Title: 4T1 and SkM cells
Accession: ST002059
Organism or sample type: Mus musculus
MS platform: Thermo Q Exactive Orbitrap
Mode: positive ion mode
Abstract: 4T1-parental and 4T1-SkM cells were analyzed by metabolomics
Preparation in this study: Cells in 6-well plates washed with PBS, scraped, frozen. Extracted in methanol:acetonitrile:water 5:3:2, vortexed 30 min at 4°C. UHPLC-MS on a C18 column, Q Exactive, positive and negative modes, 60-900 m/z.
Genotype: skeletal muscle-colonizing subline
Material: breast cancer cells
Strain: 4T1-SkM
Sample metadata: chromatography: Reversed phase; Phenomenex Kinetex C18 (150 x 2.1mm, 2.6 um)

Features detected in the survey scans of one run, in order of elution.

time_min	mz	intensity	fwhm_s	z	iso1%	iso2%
2.21	208.039	2.0e3	7	-	-	-
2.22	84.057	2.2e4	3	-	-	-
2.22	255.232	1.1e4	3	-	-	-
2.22	303.232	7.3e3	2	-	-	-
2.22	319.225	4.3e3	8	-	-	-
2.22	237.221	2.1e3	2	-	-	-
2.22	136.048	2.0e3	5	-	-	-
2.22	123.049	2.0e3	3	-	-	-
2.23	272.222	6.7e4	2	-	-	-
2.23	271.227	7.9e3	3	-	-	-
2.23	197.154	7.3e3	3	-	-	-
2.23	218.108	1.9e3	19	-	-	-
2.24	332.279	5.4e4	2	1	16	-
2.24	209.154	2.4e4	2	-	-	-
2.24	125.084	4.9e3	6	-	-	-
2.24	198.185	4.7e3	4	-	-	-
2.24	280.263	3.1e3	4	-	-	-
2.24	267.172	8.9e4	2	-	-	-
2.24	376.306	2.1e4	2	-	-	-
2.24	312.230	9.6e3	2	-	-	-
2.24	226.216	4.3e3	8	-	-	-
2.24	179.143	2.5e3	4	-	-	-
2.24	344.299	2.2e3	11	-	-	-
2.24	296.258	2.2e3	7	-	-	-
2.24	199.991	2.0e3	12	-	-	-
2.25	338.342	3.5e5	3	1	24	3
2.25	249.185	1.1e4	3	-	-	-
2.25	335.219	7.9e3	3	-	-	-
2.25	312.326	6.3e3	3	-	-	-
2.26	365.136	1.4e4	2	-	-	-
2.26	163.075	1.2e4	2	-	-	-
2.26	343.154	1.1e4	2	-	-	-
2.26	330.264	8.6e3	3	1	22	-
2.26	313.237	6.2e3	3	-	-	-
2.26	315.235	5.0e3	4	-	-	-
2.26	351.193	4.9e3	3	-	-	-
2.26	394.874	2.6e3	4	-	-	-
2.26	358.295	2.1e3	3	-	-	-
2.27	200.201	9.6e4	2	1	13	-
2.27	84.057	1.7e4	4	-	-	-
